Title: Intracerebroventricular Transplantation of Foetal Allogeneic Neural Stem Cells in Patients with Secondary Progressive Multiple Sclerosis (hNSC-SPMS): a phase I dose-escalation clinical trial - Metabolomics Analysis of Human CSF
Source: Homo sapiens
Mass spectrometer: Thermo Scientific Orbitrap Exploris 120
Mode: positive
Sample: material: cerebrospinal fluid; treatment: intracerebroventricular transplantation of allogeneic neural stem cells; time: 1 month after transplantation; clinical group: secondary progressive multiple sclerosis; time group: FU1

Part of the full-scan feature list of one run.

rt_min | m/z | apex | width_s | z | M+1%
0.60 | 82.0139 | 8.7e5 | 2 | 1 | 12
0.60 | 111.0097 | 6.9e5 | 2 | - | -
0.60 | 141.0510 | 6.3e5 | 2 | 1 | 13
0.60 | 107.0398 | 2.9e5 | 2 | - | -
0.60 | 286.0258 | 2.6e5 | 2 | - | -
0.60 | 93.0390 | 2.6e5 | 2 | - | -
0.60 | 142.0350 | 2.5e5 | 2 | - | -
0.60 | 99.5314 | 2.5e5 | 2 | - | -
0.60 | 242.6232 | 2.2e5 | 2 | - | -
0.60 | 134.9890 | 2.1e5 | 2 | - | -
0.60 | 156.0506 | 1.9e5 | 2 | - | -
0.60 | 118.0351 | 1.9e5 | 2 | - | -
0.60 | 286.9587 | 1.5e5 | 3 | - | -
0.60 | 119.0141 | 1.4e5 | 2 | - | -
0.60 | 80.5320 | 1.3e5 | 2 | - | -
0.60 | 262.9337 | 1.1e5 | 2 | - | -
0.60 | 103.0505 | 1.1e5 | 3 | - | -
0.60 | 177.0244 | 1.1e5 | 2 | - | -
0.60 | 282.0309 | 1.1e5 | 2 | - | -
0.60 | 220.9812 | 1.0e5 | 2 | - | -
0.60 | 90.0457 | 9.7e4 | 2 | - | -
0.60 | 155.5022 | 9.6e4 | 2 | - | -
0.60 | 86.9927 | 9.6e4 | 2 | - | -
0.60 | 143.9942 | 9.5e4 | 2 | - | -
0.60 | 227.9445 | 9.4e4 | 3 | - | -
0.60 | 99.0442 | 9.1e4 | 3 | - | -
0.60 | 140.5261 | 8.6e4 | 2 | - | -
0.60 | 153.1274 | 8.1e4 | 2 | - | -
0.60 | 281.0615 | 7.9e4 | 2 | - | -
0.60 | 311.9718 | 6.8e4 | 2 | - | -
0.60 | 244.0522 | 6.3e4 | 2 | - | -
0.60 | 91.0449 | 7.8e5 | 2 | - | -
0.60 | 169.0458 | 7.5e5 | 2 | 1 | 11
0.60 | 103.5517 | 6.1e5 | 2 | - | -
0.60 | 146.0299 | 5.9e5 | 2 | 1 | 16
0.60 | 85.0449 | 3.5e5 | 2 | - | -
0.60 | 139.5273 | 3.5e5 | 2 | - | -
0.60 | 272.9417 | 2.9e5 | 2 | - | -
0.60 | 233.6179 | 2.8e5 | 2 | 2 | 18
0.60 | 218.1570 | 2.2e5 | 2 | - | -
0.60 | 243.0535 | 1.9e5 | 2 | - | -
0.60 | 103.5482 | 1.7e5 | 2 | - | -
0.60 | 156.0142 | 1.6e5 | 2 | - | -
0.60 | 80.0343 | 1.6e5 | 2 | - | -
0.60 | 134.0450 | 1.5e5 | 2 | - | -
0.60 | 161.0295 | 1.2e5 | 2 | - | -
0.60 | 423.9549 | 1.2e5 | 2 | - | -
0.60 | 124.0244 | 1.0e5 | 2 | - | -
0.60 | 206.6490 | 8.4e4 | 2 | - | -
0.60 | 288.0233 | 8.0e4 | 2 | - | -
0.60 | 174.0247 | 8.0e4 | 1 | - | -
0.60 | 140.0276 | 7.9e4 | 2 | - | -
0.60 | 105.0424 | 7.8e4 | 2 | - | -
0.60 | 242.9948 | 6.4e4 | 2 | - | -
0.60 | 191.0401 | 6.0e4 | 1 | - | -
0.61 | 71.5306 | 3.5e5 | 2 | - | -
0.61 | 280.0631 | 3.0e5 | 2 | - | -
0.61 | 97.5517 | 2.9e5 | 2 | - | -
0.61 | 195.0615 | 2.7e5 | 2 | - | -
0.61 | 75.0323 | 2.0e5 | 2 | - | -
0.61 | 92.5404 | 1.5e5 | 2 | - | -
0.61 | 207.9856 | 1.1e5 | 2 | - | -
0.61 | 159.0139 | 1.0e5 | 2 | - | -
0.61 | 231.0349 | 9.9e4 | 2 | - | -
0.61 | 112.0557 | 8.9e4 | 2 | - | -
0.61 | 188.1757 | 7.7e4 | 2 | - | -
0.61 | 170.0298 | 7.7e4 | 2 | - | -
0.61 | 73.0278 | 6.1e4 | 2 | - | -
0.61 | 374.0974 | 5.5e4 | 1 | - | -
0.61 | 124.0416 | 4.4e5 | 2 | - | -
0.61 | 116.0707 | 1.9e5 | 1 | - | -
0.61 | 113.0398 | 1.1e5 | 2 | - | -
0.61 | 130.5220 | 8.9e4 | 2 | - | -
0.61 | 177.0509 | 8.8e4 | 2 | - | -
0.61 | 140.0557 | 8.4e4 | 2 | - | -
0.61 | 108.0733 | 7.8e4 | 1 | - | -
0.61 | 122.5371 | 7.2e4 | 2 | - | -
0.62 | 130.0863 | 3.3e5 | 2 | - | -
0.62 | 133.0972 | 2.1e5 | 1 | - | -
0.62 | 156.0768 | 5.7e5 | 3 | - | -
0.62 | 160.1808 | 2.8e5 | 4 | - | -
0.62 | 386.9249 | 8.6e5 | 2 | 1 | 28
0.62 | 268.9605 | 6.8e5 | 1 | 1 | 22
0.62 | 291.9765 | 3.3e5 | 1 | - | -
0.62 | 250.9499 | 2.6e5 | 1 | - | -
0.62 | 404.9229 | 2.3e5 | 1 | - | -
0.62 | 472.9104 | 1.7e5 | 1 | - | -
0.62 | 316.9705 | 1.4e5 | 2 | - | -
0.62 | 350.8873 | 9.3e4 | 1 | - | -
0.63 | 454.9124 | 7.1e5 | 2 | - | -
0.63 | 522.8998 | 6.7e5 | 1 | 1 | 31
0.63 | 590.8876 | 5.6e5 | 2 | 1 | 37
0.63 | 304.8944 | 4.1e5 | 2 | - | -
0.63 | 177.9961 | 2.1e5 | 2 | - | -
0.63 | 456.9096 | 1.9e5 | 1 | - | -
0.63 | 426.9174 | 1.4e5 | 1 | - | -
0.63 | 358.9300 | 1.3e5 | 1 | - | -
0.63 | 218.9726 | 1.2e5 | 2 | - | -
0.63 | 156.0421 | 1.2e5 | 3 | - | -
0.63 | 494.9050 | 8.2e4 | 1 | - | -
0.63 | 140.0683 | 5.2e5 | 3 | - | -
0.63 | 782.8504 | 4.6e5 | 2 | 1 | 41
0.63 | 714.8631 | 4.1e5 | 2 | 1 | 47
0.63 | 850.8374 | 3.9e5 | 1 | 2 | 51
0.63 | 205.9578 | 3.8e5 | 2 | - | -
0.63 | 918.8252 | 2.3e5 | 1 | 2 | 61
0.63 | 749.3577 | 2.2e5 | 1 | - | -
0.63 | 817.3455 | 1.9e5 | 1 | - | -
0.63 | 885.3330 | 1.8e5 | 1 | - | -
0.63 | 576.8444 | 1.7e5 | 2 | - | -
0.63 | 395.0392 | 1.5e5 | 2 | - | -
0.63 | 715.3642 | 1.4e5 | 1 | 2 | 136
0.63 | 681.3701 | 1.4e5 | 1 | - | -
0.63 | 953.3202 | 1.4e5 | 1 | - | -
0.63 | 646.8754 | 1.3e5 | 1 | - | -
0.64 | 658.3743 | 3.7e5 | 2 | - | -
0.64 | 628.8585 | 2.8e5 | 1 | - | -
0.64 | 291.1931 | 2.8e5 | 4 | - | -
0.64 | 487.1089 | 2.7e5 | 4 | - | -
0.64 | 319.2244 | 2.5e5 | 3 | - | -
0.64 | 589.8854 | 2.4e5 | 1 | - | -
0.64 | 181.0834 | 2.2e5 | 3 | - | -
0.64 | 783.3516 | 2.0e5 | 1 | 2 | 94
0.64 | 463.0266 | 2.0e5 | 2 | - | -
0.64 | 209.0784 | 2.0e5 | 4 | - | -
0.64 | 809.8214 | 1.7e5 | 1 | - | -
0.64 | 99.5313 | 1.3e5 | 1 | - | -
0.64 | 288.9183 | 1.3e5 | 1 | - | -
0.64 | 263.0561 | 1.3e5 | 3 | - | -
0.64 | 707.8414 | 1.2e5 | 1 | - | -
0.64 | 122.0578 | 1.1e5 | 1 | - | -
0.64 | 279.1931 | 1.1e5 | 1 | - | -
0.64 | 722.8532 | 8.8e4 | 1 | - | -
0.64 | 154.0475 | 7.2e4 | 2 | - | -
0.64 | 895.8290 | 9.0e5 | 2 | 2 | 55
0.64 | 293.2087 | 8.4e5 | 4 | 1 | 17
0.64 | 929.8225 | 7.9e5 | 1 | 1 | 55
0.64 | 623.8791 | 7.3e5 | 2 | - | -
0.64 | 952.8192 | 7.2e5 | 2 | 1 | 37
0.64 | 726.3619 | 5.7e5 | 2 | 2 | 131
0.64 | 760.3552 | 5.7e5 | 2 | 2 | 86
0.64 | 794.3489 | 5.4e5 | 2 | 2 | 127
0.64 | 963.8161 | 5.3e5 | 1 | - | -
0.64 | 828.3429 | 5.3e5 | 1 | 2 | 66
0.64 | 767.8411 | 4.8e5 | 1 | - | -
0.64 | 733.8480 | 4.5e5 | 1 | - | -
0.64 | 930.3240 | 3.9e5 | 1 | 2 | 112
0.64 | 327.0517 | 3.7e5 | 2 | - | -
0.64 | 835.8291 | 3.3e5 | 1 | - | -
0.64 | 869.8221 | 3.2e5 | 1 | - | -
0.64 | 801.8350 | 3.2e5 | 1 | 1 | 33
0.64 | 948.8067 | 3.2e5 | 1 | - | -
0.64 | 492.8839 | 3.0e5 | 1 | - | -
0.64 | 964.3177 | 3.0e5 | 1 | - | -
0.64 | 696.8452 | 2.8e5 | 1 | - | -
0.64 | 440.8694 | 2.8e5 | 2 | - | -
0.64 | 372.8819 | 2.6e5 | 2 | - | -
0.64 | 665.8605 | 2.5e5 | 1 | - | -
0.64 | 624.3806 | 2.3e5 | 1 | - | -
0.64 | 832.8202 | 2.3e5 | 1 | - | -
0.64 | 684.9266 | 2.1e5 | 1 | - | -
0.64 | 508.8570 | 2.1e5 | 2 | - | -
0.64 | 764.8327 | 2.1e5 | 2 | - | -
0.64 | 337.0750 | 2.0e5 | 3 | - | -
0.64 | 779.3402 | 2.0e5 | 1 | 2 | 77
0.64 | 298.1875 | 1.9e5 | 2 | - | -
0.64 | 338.9653 | 1.9e5 | 1 | - | -
0.64 | 209.1148 | 1.7e5 | 3 | - | -
0.64 | 900.8078 | 1.6e5 | 1 | - | -
0.64 | 599.0018 | 1.6e5 | 1 | - | -
0.64 | 666.9891 | 1.5e5 | 1 | - | -
0.64 | 802.3368 | 1.4e5 | 1 | 2 | 73
0.64 | 193.1311 | 1.4e5 | 4 | - | -
0.64 | 467.1021 | 1.3e5 | 2 | - | -
0.64 | 185.1148 | 1.3e5 | 3 | - | -
0.64 | 305.2453 | 1.2e5 | 3 | - | -
0.64 | 167.0679 | 1.1e5 | 1 | - | -
0.64 | 541.1209 | 9.2e4 | 1 | - | -
0.65 | 744.8447 | 9.3e5 | 1 | - | -
0.65 | 633.1505 | 8.9e5 | 4 | 1 | 48
0.65 | 635.3780 | 8.9e5 | 1 | - | -
0.65 | 514.8754 | 8.6e5 | 1 | - | -
0.65 | 812.8320 | 8.0e5 | 1 | 1 | 14
0.65 | 310.9129 | 7.8e5 | 1 | - | -
0.65 | 846.8256 | 7.7e5 | 1 | - | -
0.65 | 941.3217 | 7.6e5 | 1 | - | -
0.65 | 873.3340 | 7.3e5 | 1 | 2 | 56
0.65 | 582.8630 | 7.3e5 | 1 | - | -
0.65 | 880.8190 | 6.9e5 | 1 | - | -
0.65 | 718.8381 | 5.9e5 | 1 | - | -
0.65 | 907.3276 | 5.8e5 | 1 | 2 | 147
0.65 | 786.8255 | 5.5e5 | 1 | - | -
0.65 | 642.8633 | 5.4e5 | 1 | - | -
0.65 | 288.9224 | 5.2e5 | 2 | - | -
0.65 | 854.8126 | 4.9e5 | 1 | - | -
0.65 | 601.3843 | 4.4e5 | 1 | 2 | 72
0.65 | 169.0947 | 4.4e5 | 2 | - | -
0.65 | 914.8131 | 4.3e5 | 1 | - | -
0.65 | 174.9380 | 4.2e5 | 2 | - | -
0.65 | 146.1652 | 4.2e5 | 4 | - | -
0.65 | 321.2400 | 3.9e5 | 4 | - | -
0.65 | 185.0420 | 3.9e5 | 3 | - | -
0.65 | 220.9345 | 3.7e5 | 2 | - | -
0.65 | 411.0938 | 3.6e5 | 4 | - | -
0.65 | 406.9525 | 3.5e5 | 1 | - | -
0.65 | 441.1886 | 3.4e5 | 3 | - | -
0.65 | 424.8969 | 3.3e5 | 1 | - | -
0.65 | 707.1693 | 3.3e5 | 3 | 1 | 61
0.65 | 937.8099 | 3.1e5 | 1 | - | -
0.65 | 542.9276 | 3.0e5 | 1 | - | -
0.65 | 381.2976 | 2.9e5 | 3 | - | -
0.65 | 244.9237 | 2.7e5 | 1 | - | -
0.65 | 745.3465 | 2.7e5 | 1 | - | -
0.65 | 922.8000 | 2.6e5 | 1 | - | -
0.65 | 240.9672 | 2.6e5 | 1 | - | -
0.65 | 560.8712 | 2.5e5 | 1 | - | -
0.65 | 106.9508 | 2.5e5 | 1 | - | -
0.65 | 608.8696 | 2.1e5 | 1 | - | -
0.65 | 195.0992 | 2.1e5 | 4 | - | -
0.65 | 903.8165 | 2.1e5 | 1 | - | -
0.65 | 166.0475 | 2.1e5 | 4 | - | -
0.65 | 259.0641 | 1.9e5 | 2 | - | -
0.65 | 610.9153 | 1.9e5 | 1 | - | -
0.65 | 631.8674 | 1.8e5 | 1 | - | -
0.65 | 383.2042 | 1.8e5 | 4 | - | -
0.65 | 203.2230 | 1.7e5 | 2 | - | -
0.65 | 493.2024 | 1.7e5 | 2 | - | -
0.65 | 376.9418 | 1.7e5 | 2 | - | -
0.65 | 741.8352 | 1.6e5 | 1 | - | -
0.65 | 277.2137 | 1.5e5 | 2 | - | -
0.65 | 472.9019 | 1.4e5 | 2 | - | -
0.65 | 191.0767 | 8.5e5 | 2 | - | -
0.65 | 365.1935 | 5.4e5 | 4 | 1 | 17
0.65 | 149.0185 | 2.9e5 | 2 | - | -
0.65 | 178.0587 | 2.6e5 | 3 | - | -
0.65 | 106.0265 | 1.8e5 | 3 | - | -
0.65 | 161.1284 | 1.5e5 | 3 | - | -
0.65 | 132.9873 | 1.4e5 | 2 | - | -
0.65 | 265.1774 | 1.2e5 | 2 | - | -
0.65 | 181.0471 | 1.1e5 | 3 | - | -
0.66 | 200.0407 | 2.6e5 | 2 | - | -
0.66 | 218.0998 | 2.2e5 | 2 | - | -
0.66 | 168.0631 | 1.4e5 | 2 | - | -
0.66 | 183.1103 | 1.4e5 | 2 | - | -
0.66 | 223.0940 | 1.3e5 | 3 | - | -
0.66 | 120.9874 | 1.1e5 | 2 | - | -
0.66 | 712.6756 | 8.9e5 | 1 | - | -
0.66 | 656.7131 | 7.5e5 | 1 | - | -
0.66 | 234.8938 | 6.8e5 | 1 | - | -
0.66 | 714.6726 | 6.1e5 | 1 | - | -
0.66 | 278.8753 | 4.6e5 | 1 | - | -
0.66 | 150.9323 | 4.4e5 | 1 | - | -
0.66 | 290.8552 | 3.2e5 | 1 | - | -
0.66 | 575.1058 | 1.7e5 | 2 | - | -
0.66 | 224.8648 | 8.0e5 | 1 | - | -
0.66 | 282.8235 | 5.1e5 | 1 | - | -
0.66 | 486.1124 | 4.1e5 | 4 | - | -
0.66 | 348.8139 | 3.3e5 | 1 | - | -
0.67 | 564.6746 | 8.5e5 | 1 | - | -
0.67 | 398.7408 | 8.2e5 | 1 | - | -
0.67 | 340.7821 | 6.9e5 | 1 | - | -
0.67 | 456.6995 | 6.6e5 | 1 | - | -
0.67 | 98.9190 | 6.5e5 | 2 | - | -
0.67 | 458.6966 | 6.5e5 | 1 | - | -
0.67 | 400.7379 | 6.0e5 | 1 | - | -
0.67 | 396.7437 | 5.9e5 | 1 | - | -
0.67 | 328.8023 | 5.6e5 | 1 | - | -
0.67 | 740.5479 | 5.0e5 | 1 | - | -
0.67 | 338.7850 | 5.0e5 | 1 | - | -
0.67 | 446.7167 | 4.1e5 | 1 | - | -
0.67 | 142.9005 | 3.6e5 | 2 | - | -
0.67 | 388.7119 | 9.6e5 | 1 | - | -
0.67 | 486.6583 | 9.6e5 | 1 | - | -
0.67 | 364.9161 | 8.9e5 | 1 | - | -
0.67 | 446.6706 | 8.8e5 | 1 | - | -
0.67 | 366.9132 | 8.6e5 | 1 | - | -
0.67 | 390.7091 | 8.4e5 | 1 | - | -
0.67 | 436.6876 | 7.6e5 | 1 | - | -
0.67 | 494.6465 | 7.6e5 | 1 | - | -
0.67 | 424.8719 | 7.5e5 | 1 | - | -
0.67 | 448.6678 | 7.3e5 | 1 | - | -
0.67 | 610.5639 | 7.3e5 | 1 | - | -
0.67 | 270.7975 | 7.1e5 | 1 | - | -
0.67 | 664.5286 | 6.9e5 | 1 | - | -
0.67 | 544.6170 | 6.7e5 | 1 | - | -
0.67 | 330.7533 | 6.2e5 | 1 | - | -
0.67 | 308.9546 | 6.1e5 | 2 | - | -
0.67 | 422.8747 | 6.0e5 | 1 | - | -
0.67 | 506.6262 | 6.0e5 | 1 | - | -
0.67 | 666.5255 | 6.0e5 | 1 | - | -
0.67 | 386.7148 | 5.9e5 | 1 | - | -
0.67 | 504.6294 | 5.3e5 | 1 | - | -
0.67 | 274.7918 | 5.2e5 | 1 | - | -
0.67 | 668.5226 | 5.1e5 | 1 | - | -
0.67 | 316.9863 | 5.1e5 | 1 | - | -
0.67 | 480.8333 | 5.0e5 | 1 | - | -
0.67 | 502.8746 | 4.6e5 | 1 | - | -
0.67 | 426.8687 | 4.5e5 | 1 | - | -
0.67 | 662.5312 | 4.5e5 | 1 | - | -
0.67 | 378.7291 | 4.5e5 | 1 | - | -
0.67 | 564.5850 | 4.5e5 | 1 | - | -
0.67 | 724.4842 | 4.2e5 | 1 | - | -
0.67 | 722.4874 | 4.0e5 | 1 | - | -
0.67 | 214.8359 | 3.8e5 | 1 | - | -
0.67 | 600.7448 | 3.6e5 | 1 | - | -
0.67 | 212.8389 | 3.6e5 | 1 | - | -
0.67 | 508.6234 | 3.6e5 | 1 | - | -
0.67 | 720.4898 | 3.5e5 | 1 | - | -
0.67 | 328.7563 | 3.4e5 | 1 | - | -
0.67 | 444.6736 | 3.2e5 | 1 | - | -
0.67 | 566.5820 | 2.9e5 | 1 | - | -
0.67 | 506.8684 | 2.7e5 | 1 | - | -
0.67 | 368.9102 | 2.7e5 | 1 | - | -
0.67 | 612.5608 | 2.6e5 | 1 | - | -
0.67 | 624.5409 | 2.4e5 | 1 | - | -
0.67 | 374.9449 | 2.3e5 | 1 | - | -
0.67 | 320.7704 | 2.3e5 | 1 | - | -
0.67 | 259.0277 | 2.3e5 | 1 | - | -
0.67 | 544.7832 | 2.1e5 | 1 | - | -
0.67 | 170.9698 | 1.8e5 | 1 | - | -
0.67 | 432.9035 | 1.4e5 | 1 | - | -
0.67 | 150.0137 | 1.4e5 | 2 | - | -
0.68 | 306.9575 | 9.4e5 | 2 | - | -
0.68 | 668.7188 | 9.1e5 | 1 | - | -
0.68 | 498.8367 | 7.5e5 | 1 | - | -
0.68 | 844.5910 | 7.1e5 | 1 | - | -
0.68 | 552.6053 | 7.1e5 | 1 | - | -
0.68 | 672.7130 | 7.1e5 | 1 | - | -
0.68 | 482.8304 | 7.0e5 | 1 | - | -
0.68 | 152.0318 | 6.7e5 | 1 | - | -
0.68 | 164.0293 | 6.3e5 | 1 | - | -
0.68 | 786.4368 | 6.3e5 | 1 | - | -
0.68 | 786.6331 | 6.3e5 | 1 | - | -
0.68 | 504.8716 | 5.8e5 | 1 | - | -
0.68 | 778.4485 | 5.5e5 | 1 | - | -
0.68 | 728.6745 | 5.4e5 | 1 | - | -
0.68 | 846.5884 | 5.0e5 | 1 | - | -
0.68 | 788.6301 | 4.9e5 | 1 | - | -
0.68 | 185.0322 | 4.5e5 | 1 | - | -
0.68 | 666.7220 | 4.4e5 | 1 | - | -
0.68 | 726.6774 | 4.4e5 | 1 | - | -
0.68 | 540.7892 | 4.4e5 | 1 | - | -
0.68 | 250.9959 | 4.2e5 | 2 | - | -
0.68 | 484.8276 | 4.2e5 | 1 | - | -
0.68 | 798.4167 | 4.1e5 | 1 | - | -
0.68 | 328.9986 | 3.8e5 | 1 | - | -
0.68 | 784.6361 | 3.7e5 | 1 | - | -
0.68 | 198.0849 | 3.6e5 | 1 | - | -
0.68 | 730.6716 | 3.5e5 | 1 | - | -
0.68 | 538.7918 | 3.5e5 | 1 | - | -
0.68 | 542.7863 | 3.4e5 | 2 | - | -
0.68 | 658.7052 | 3.1e5 | 2 | - | -
0.68 | 189.1345 | 3.0e5 | 1 | - | -
0.68 | 554.6022 | 2.7e5 | 1 | - | -
0.68 | 510.8167 | 2.6e5 | 1 | - | -
0.68 | 674.7101 | 2.4e5 | 1 | - | -
0.68 | 956.3184 | 2.0e5 | 1 | - | -
0.68 | 502.6323 | 1.9e5 | 1 | - | -
0.68 | 660.7005 | 1.9e5 | 1 | - | -
0.68 | 169.9858 | 1.4e5 | 1 | - | -
0.68 | 612.7573 | 9.3e5 | 1 | - | -
0.68 | 610.7602 | 8.9e5 | 1 | - | -
0.68 | 261.0112 | 8.8e5 | 1 | - | -
0.68 | 380.9225 | 8.5e5 | 1 | - | -
0.68 | 552.8015 | 8.3e5 | 1 | - | -
0.68 | 264.1190 | 8.3e5 | 1 | - | -
0.68 | 263.0736 | 7.4e5 | 2 | - | -
0.68 | 554.7984 | 7.0e5 | 1 | - | -
0.68 | 616.9476 | 4.6e5 | 1 | - | -
0.68 | 614.7542 | 4.5e5 | 1 | - | -
0.68 | 550.8047 | 4.1e5 | 1 | - | -
0.68 | 608.7633 | 3.7e5 | 1 | - | -
0.68 | 434.8870 | 3.3e5 | 1 | - | -
0.68 | 556.7954 | 3.1e5 | 1 | - | -
0.68 | 436.8840 | 3.0e5 | 1 | - | -
0.68 | 263.0082 | 2.6e5 | 1 | - | -
0.68 | 614.9505 | 2.4e5 | 1 | - | -
0.68 | 263.0268 | 1.8e5 | 1 | - | -
0.69 | 144.0655 | 8.6e5 | 1 | - | -
0.69 | 231.1451 | 5.7e5 | 1 | - | -
0.69 | 129.0659 | 5.1e5 | 1 | - | -
0.69 | 499.0333 | 4.1e5 | 1 | - | -
0.69 | 127.0391 | 3.4e5 | 70 | - | -
0.69 | 211.0188 | 3.2e5 | 1 | - | -
0.69 | 501.0301 | 2.6e5 | 1 | - | -
0.69 | 87.0442 | 2.4e5 | 2 | - | -
0.69 | 276.1190 | 2.2e5 | 1 | - | -
0.69 | 117.0548 | 2.0e5 | 2 | - | -
0.69 | 412.0359 | 1.7e5 | 2 | - | -
0.69 | 429.0623 | 1.7e5 | 1 | - | -
0.69 | 163.0602 | 1.1e5 | 5 | - | -
0.69 | 249.1557 | 8.4e5 | 1 | - | -
0.69 | 332.0952 | 5.9e5 | 2 | - | -
0.69 | 310.1131 | 3.4e5 | 2 | - | -
0.69 | 354.0771 | 3.2e5 | 1 | - | -
0.69 | 233.0631 | 3.1e5 | 1 | - | -
0.69 | 292.1026 | 1.1e5 | 2 | - | -
0.69 | 171.0763 | 7.5e4 | 2 | - | -
0.70 | 244.0790 | 6.3e5 | 2 | - | -
0.70 | 146.1175 | 6.2e5 | 1 | - | -
